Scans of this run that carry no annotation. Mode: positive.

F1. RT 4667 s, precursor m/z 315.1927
strong (>30%): 254.2119 254.2481 269.2664
medium (5-30%): 62.9824 84.0813 102.9486 163.0056 255.2155 270.2428 270.2707
weak (<5%): 51.9407 57.9356 90.9773 116.9641 144.9954 197.9201 215.0897 218.1907 240.2322 255.1576 255.2517 268.2637 308.8076

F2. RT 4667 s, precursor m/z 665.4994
strong (>30%): 148.0134 540.4755 558.4853
medium (5-30%): 66.9471 90.9772 130.0031 158.9638 198.9567 226.9514 541.4790 548.6768 559.4904
weak (<5%): 62.9824 80.9483 82.9455 216.9227 500.4847 518.4948 518.6295 520.6471 530.6714 532.6784 534.6569 549.6743 550.6623 562.6902 564.6696

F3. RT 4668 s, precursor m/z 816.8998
strong (>30%): 90.9771 158.9639 216.9230 226.9515 386.7843 400.8017 414.8130 420.7903 423.8335 495.8885 496.7691
medium (5-30%): 62.9824 80.9483 146.9822 345.0330 372.7686 374.7827 388.8003 404.7932 405.8216 406.7726 418.8102 428.8328 432.8263 434.8047 437.8472 439.8283 448.8210 469.8319 481.8741 482.7538 495.7704 510.7834 640.0594 744.3075 809.2545

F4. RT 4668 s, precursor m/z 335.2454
strong (>30%): 238.2165 274.1930 303.1414
medium (5-30%): 62.9825 80.9484 82.9455 90.9771 102.9485 103.9565 116.9642 119.9513 130.9695 132.9588 144.9588 163.0059 201.8654 208.8839 219.8754 220.8839 225.8865 226.8948 236.8788 239.2205 250.8944 253.8797 254.8880 264.9098 275.1968 308.8080 309.8157 320.9050 324.9007 326.8192
weak (<5%): 114.9481 268.9039 273.2271

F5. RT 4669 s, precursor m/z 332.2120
strong (>30%): 332.2122
medium (5-30%): 269.2667 270.2697
weak (<5%): 80.9484 98.9846 102.9485 103.9562 132.9585 268.2634 271.2729 322.9023

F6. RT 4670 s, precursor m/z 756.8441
strong (>30%): 80.9484 90.9771 158.9643 184.0738 216.9237 226.9514 688.4814
medium (5-30%): 62.9826 66.0066 82.9456 108.9812 146.9811 177.9074 206.8943 218.9188 264.0685 293.2038 300.8539 333.2285 435.9715 468.7390 736.7962 738.1418

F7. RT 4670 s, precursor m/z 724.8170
strong (>30%): 90.9771 226.9516 454.7232 468.7372 482.7539 504.7799 562.6917 576.7078
medium (5-30%): 80.9483 158.9639 198.9569 216.9219 440.7049 456.7013 469.7411 484.7322 490.7613 502.7446 505.7520 518.7897 519.7629 526.7084 541.7715 542.6999 544.7922 546.6677 548.6776 549.8103 556.7171 560.6771 574.7095 575.7065 577.6930 578.6857 590.7231 592.7003

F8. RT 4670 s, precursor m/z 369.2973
strong (>30%): 369.2979
medium (5-30%): 90.9771 164.9204 232.9076 285.8154 344.8631
weak (<5%): 51.9407 59.0499 80.9484 82.9457 101.0600 107.9671 183.0630 185.1163 203.8818 209.0781 236.8790 254.8895 287.8306 294.8131 297.3640 297.8194 300.8256 301.1415 301.2095 302.8236 307.2448 308.8086 308.8432 311.0546 311.8744 313.8093 322.9033 326.8532 336.8019 340.9119

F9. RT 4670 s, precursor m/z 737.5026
strong (>30%): 737.5035
medium (5-30%): 90.9770 158.9640 216.9236 226.9510
weak (<5%): 62.9824 69.0705 71.0822 80.9486 82.9455 84.9819 102.8632 120.9666 146.9812 164.0092 198.9570 198.9739 214.1355 218.9188 227.8945 232.8792 386.7720 392.2047 494.7379 496.7382 517.9874 561.6917 575.7085 590.5827 596.4729

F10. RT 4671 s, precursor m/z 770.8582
strong (>30%): 158.9640 226.9515 468.7382 482.7541 496.7707
medium (5-30%): 66.9753 80.9483 90.9771 184.0730 216.9225 307.1354 454.7226 480.7573 481.7563 483.7540 495.7765 497.7685 498.7491 512.7647 516.7585 530.7760 558.8094 564.7791 572.8209 578.7957
weak (<5%): 198.9567 218.9195 440.7045 464.7438 467.7414 469.7401 470.7160 494.7743 510.7867 528.7635 542.7760

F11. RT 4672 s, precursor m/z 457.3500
strong (>30%): 457.3499
medium (5-30%): 90.9771 129.0524
weak (<5%): 57.0707 59.0500 80.9483 107.9674 117.0916 158.9639 203.8829 208.8833 219.8758 220.8840 236.8775 240.9086 247.9078 250.8939 254.8916 254.9260 268.9046 275.9386 280.9397 293.9507 294.9253 294.9557 295.9293 295.9591 308.8097 308.9365 308.9722 311.8314 321.8167 322.8251 322.9520 336.8042 356.8204

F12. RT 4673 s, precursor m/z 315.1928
strong (>30%): 254.2117 254.2480 269.2667
medium (5-30%): 62.9825 84.0813 102.9486 163.0055 240.2325 255.1566 255.2145 270.2423
weak (<5%): 51.9408 70.0658 84.9381 116.9640 119.9512 144.9947 197.9199 218.1908 255.2510 268.2637 270.2701 308.8091

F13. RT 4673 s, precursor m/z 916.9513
strong (>30%): 90.9771 158.9643 226.9512 381.8702 395.8861 409.9029
medium (5-30%): 66.9915 80.9483 146.9811 198.9569 216.9223 218.9200 319.8344 324.9021 333.8490 337.8444 351.8602 364.7396 367.8543 395.9352 396.8899 410.9056 413.8952 427.9127 440.7917 442.7686 454.8091 456.7897 470.8011 484.8217 498.8349 512.8530 526.8654
weak (<5%): 350.8505 363.8600 499.8362

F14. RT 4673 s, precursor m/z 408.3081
strong (>30%): 80.9482 81.0191 90.9772 94.0267 220.8834 250.1778 250.8938 264.9112 294.9567 308.8065
medium (5-30%): 62.9825 71.0861 77.9692 192.1357 197.9620 204.9573 208.8836 218.8687 232.8835 234.8989 236.8788 275.8115 291.8057 294.9902 309.8165 322.8247 326.8179 336.8037 340.1612 340.8326 350.8168 354.8128 356.8261 364.7976 370.8428 382.8069

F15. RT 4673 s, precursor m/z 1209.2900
strong (>30%): 1209.2911
medium (5-30%): 90.9771 158.9637 226.9517
weak (<5%): 146.9821 216.9241 218.9213 337.2750 430.9162 687.4857 732.4597 1141.6003

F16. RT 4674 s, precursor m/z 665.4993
strong (>30%): 148.0134 540.4759 558.4857
medium (5-30%): 90.9772 130.0029 158.9643 198.9565 216.9224 226.9516 541.4789 548.6754 559.4893
weak (<5%): 62.9824 80.9484 82.9454 101.9716 218.9204 325.8405 471.2400 500.4793 530.6638 546.6535 549.6723 550.6577 562.6908 563.6934

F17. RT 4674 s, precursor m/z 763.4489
strong (>30%): 198.9742 226.9514
medium (5-30%): 80.9484 90.9770 120.9662 158.9639 164.0083 216.9222 216.9845 218.9197 299.1962 435.1862 487.2428 509.2247 621.4848 623.4991 763.4408
weak (<5%): 57.0706 69.0705 71.0861 82.9452 85.1016 86.0972 95.0860 97.1017 117.1247 146.9820 176.9922 199.9781 339.2891 341.3049 354.8940 374.2331 427.2097 622.4880

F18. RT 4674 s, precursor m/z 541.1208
strong (>30%): 541.1204
medium (5-30%): 59.0498 80.9483 82.9454 90.9771 158.9641 200.9526
weak (<5%): 57.0706 62.9824 64.9780 78.0468 93.0698 199.9170 200.1494 216.9228 218.9195 226.9511 294.9561 350.8186 355.1377 394.7752 398.0137 398.7469 425.0421 431.2569 454.7664

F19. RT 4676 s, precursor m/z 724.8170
strong (>30%): 90.9771 454.7232 468.7385 482.7537 504.7784 576.7084
medium (5-30%): 80.9484 158.9643 198.9567 216.9224 218.9195 226.9510 440.7045 456.7017 470.7186 481.7576 484.7325 490.7626 502.7438 505.7458 518.7904 519.7639 526.7023 541.7712 542.7018 544.7914 546.6625 548.6780 549.8136 556.7147 560.6786 562.6916 574.7245 578.6858 590.7206 592.7023

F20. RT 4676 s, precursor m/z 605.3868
strong (>30%): 605.3871
medium (5-30%): 80.9483 90.9769 216.9227
weak (<5%): 62.9823 82.9456 91.0576 128.9539 158.9643 167.0556 206.8934 226.9509 239.0930 254.9243 399.9052 469.0733 545.3224 582.7980

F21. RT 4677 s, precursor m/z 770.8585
strong (>30%): 226.9516 468.7384 482.7545 496.7700
medium (5-30%): 67.0094 80.9483 90.9770 158.9641 184.0736 216.9223 454.7248 480.7583 481.7590 483.7531 484.7354 495.7751 497.7713 498.7505 510.7864 516.7578 530.7744 540.7963 558.8069 564.7798 572.8234 578.7982
weak (<5%): 440.7054 450.7265 464.7430 467.7407 470.7173 494.7728 502.7471 512.7667 527.7905 542.7783

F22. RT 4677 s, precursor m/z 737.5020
strong (>30%): 737.4976
medium (5-30%): 80.9484 90.9771 158.9642 216.9236 226.9515
weak (<5%): 62.9823 82.9453 120.8981 120.9662 146.9813 164.0087 198.9746 218.9200 339.1603 439.2731 495.7325 496.7337 607.7549

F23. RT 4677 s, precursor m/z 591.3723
strong (>30%): 591.3703
medium (5-30%): 80.9485 90.9772 158.9644 226.9513
weak (<5%): 62.9824 73.8780 73.8826 82.9451 127.9569 216.9220 309.8163 405.8720 423.8832 545.3625

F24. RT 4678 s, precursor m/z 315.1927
strong (>30%): 254.2120 254.2483 269.2667
medium (5-30%): 62.9825 84.0814 102.9485 163.0054 197.9190 240.2327 255.1571 255.2155 270.2427 270.2705
weak (<5%): 116.9642 118.9434 144.9952 215.0893 218.1905 220.8861 255.2510 268.2645

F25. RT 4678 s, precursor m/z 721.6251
strong (>30%): 80.9483 90.9771 148.0134 158.9642 216.9222 226.9515 614.5444 721.6226
medium (5-30%): 55.9769 62.9823 82.9458 130.0024 198.9559 218.9210 260.0434 412.7618 464.7469 466.7417 480.7586 559.7030 573.7094 596.5388 597.5386 615.5475
weak (<5%): 366.8262 393.4368 422.9539

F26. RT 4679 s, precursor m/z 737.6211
strong (>30%): 90.9771 737.6198
medium (5-30%): 80.9484 158.9640 164.0083 198.9742 216.9220 226.9514
weak (<5%): 57.0706 62.9825 82.9456 86.0967 120.9664 146.9819 218.9194 226.8021 235.2973 339.1577 433.1861 465.9257

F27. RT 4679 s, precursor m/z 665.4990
strong (>30%): 148.0133 540.4750 558.4853
medium (5-30%): 90.9771 130.0029 158.9641 198.9565 216.9222 226.9515 541.4791 548.6772 559.4899
weak (<5%): 62.9823 80.9485 82.9451 101.9719 218.9195 500.4822 516.6508 530.6644 534.6588 549.6754 562.6865 563.6920 564.6735

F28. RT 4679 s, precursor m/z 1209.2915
strong (>30%): 1209.2892
medium (5-30%): 90.9771 158.9644 226.9510
weak (<5%): 146.9820 216.9232 392.2970 534.7629 640.0578 688.4836 1194.2610

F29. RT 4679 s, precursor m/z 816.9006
strong (>30%): 80.9484 90.9770 158.9643 216.9224 226.9510 400.8006 414.8153 423.8320 481.8737 495.8882 496.7726
medium (5-30%): 146.9814 218.9198 356.7716 372.7700 375.8106 386.7856 404.7962 405.8198 406.7745 409.8159 418.8119 420.7913 428.3810 428.8329 432.8296 434.8058 437.8489 439.8280 446.8412 448.8275 468.8658 482.7557 482.8760 496.8908 510.7825

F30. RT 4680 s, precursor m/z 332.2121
strong (>30%): 332.2122
medium (5-30%): 269.2668 270.2697
weak (<5%): 80.9483 98.9845 103.9561 119.9512 132.9586 268.2634 271.2725 272.2219 321.9071 322.9020

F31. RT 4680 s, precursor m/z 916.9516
strong (>30%): 90.9771 158.9641 226.9514 381.8704 395.8860 409.9022
medium (5-30%): 80.9484 216.9231 305.8173 319.8336 333.8489 337.8444 350.8517 351.8602 364.7419 367.8563 382.7518 393.8905 396.8886 413.8972 427.9140 440.7896 454.8071 456.7872 468.8241 470.8034 484.8157 498.8361 512.8497
weak (<5%): 218.9189 323.8288 394.1156 410.9030 526.8647 626.2003 818.9954

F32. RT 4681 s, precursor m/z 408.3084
strong (>30%): 81.0191 90.9770 94.0268 220.8840 250.1776 250.8934 294.9570 308.8083
medium (5-30%): 69.0706 77.9694 80.9485 108.0425 150.0891 158.9642 178.1205 208.8835 218.8690 219.8761 225.8860 234.9000 236.8787 254.8883 264.9099 275.8104 280.8143 294.9938 309.8173 310.8217 322.8246 326.8176 336.8036 336.8370 350.8196 354.8139 364.7968 382.8095

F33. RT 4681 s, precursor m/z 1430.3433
strong (>30%): 1430.3451
medium (5-30%): 226.9514
weak (<5%): 181.0161 216.9243 218.9220 225.0443 272.2120 361.0287 451.7812 681.8254 687.4828 734.4735 831.9959 854.5735 1128.9099 1218.2145

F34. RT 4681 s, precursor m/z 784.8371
strong (>30%): 90.9771 158.9639 184.0733 216.9225 226.9510 510.7481
medium (5-30%): 62.9822 80.9485 123.9057 164.9198 167.9803 240.9667 424.8807 482.7565 496.7317 524.7667 554.7720 603.7953
weak (<5%): 113.0934 127.8636

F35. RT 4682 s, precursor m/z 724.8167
strong (>30%): 90.9771 226.9516 454.7217 468.7385 482.7544 504.7812 562.6920
medium (5-30%): 80.9484 158.9641 198.9567 216.9226 440.7096 456.7029 483.7538 484.7329 490.7593 502.7443 505.7468 518.7908 519.7656 526.7037 541.7719 542.7009 544.7899 548.6758 549.8109 555.7861 556.7196 560.6948 574.6971 576.7066 577.6854 578.6863 590.7231 591.7029 592.7030

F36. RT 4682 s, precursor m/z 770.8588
strong (>30%): 226.9514 468.7379 482.7535 496.7700
medium (5-30%): 80.9484 90.9770 158.9638 184.0732 216.9225 450.7279 454.7252 467.7395 480.7611 481.7573 483.7548 484.7344 488.7282 494.7699 495.7693 497.7691 498.7494 510.7842 516.7587 530.7766 558.8087 564.7800 572.8220 578.7970
weak (<5%): 362.9250 464.7435 469.7399 470.7198 502.7433 542.7766 544.7875 603.8403

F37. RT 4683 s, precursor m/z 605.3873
strong (>30%): 605.3871
medium (5-30%): 80.9483 90.9772 216.9227
weak (<5%): 62.9822 82.9449 128.9533 158.9637 206.8935 226.9517 491.2656 536.6507 548.6716

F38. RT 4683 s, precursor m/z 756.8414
strong (>30%): 90.9771 158.9640 184.0737 216.9219 226.9518 688.4835
medium (5-30%): 80.9483 82.9456 146.9819 169.9938 213.9436 218.9206 290.8668 352.8984 482.7550 595.7586 634.9000 687.4756 689.4867

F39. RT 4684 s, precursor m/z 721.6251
strong (>30%): 721.6234
medium (5-30%): 90.9771 148.0135 158.9638 226.9524 480.7553
weak (<5%): 102.9074 238.2800 248.2573 387.2686

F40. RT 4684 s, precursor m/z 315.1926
strong (>30%): 254.2119 254.2480 269.2667
medium (5-30%): 62.9825 102.9485 144.9949 163.0056 255.1568 255.2148 270.2430 270.2708
weak (<5%): 51.9407 57.9357 70.0657 80.9483 84.0813 90.9771 116.9642 197.9200 208.8829 215.0894 218.1907 220.8842 240.2326 255.2503 268.2632 308.8088

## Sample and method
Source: Bathymodiolus gladius
Instrument: Q Exactive
Preparation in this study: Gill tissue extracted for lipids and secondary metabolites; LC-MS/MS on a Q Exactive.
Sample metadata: material: gill tissue
Project: Bathymodiolus comp
Keywords: metabolomics
MassIVE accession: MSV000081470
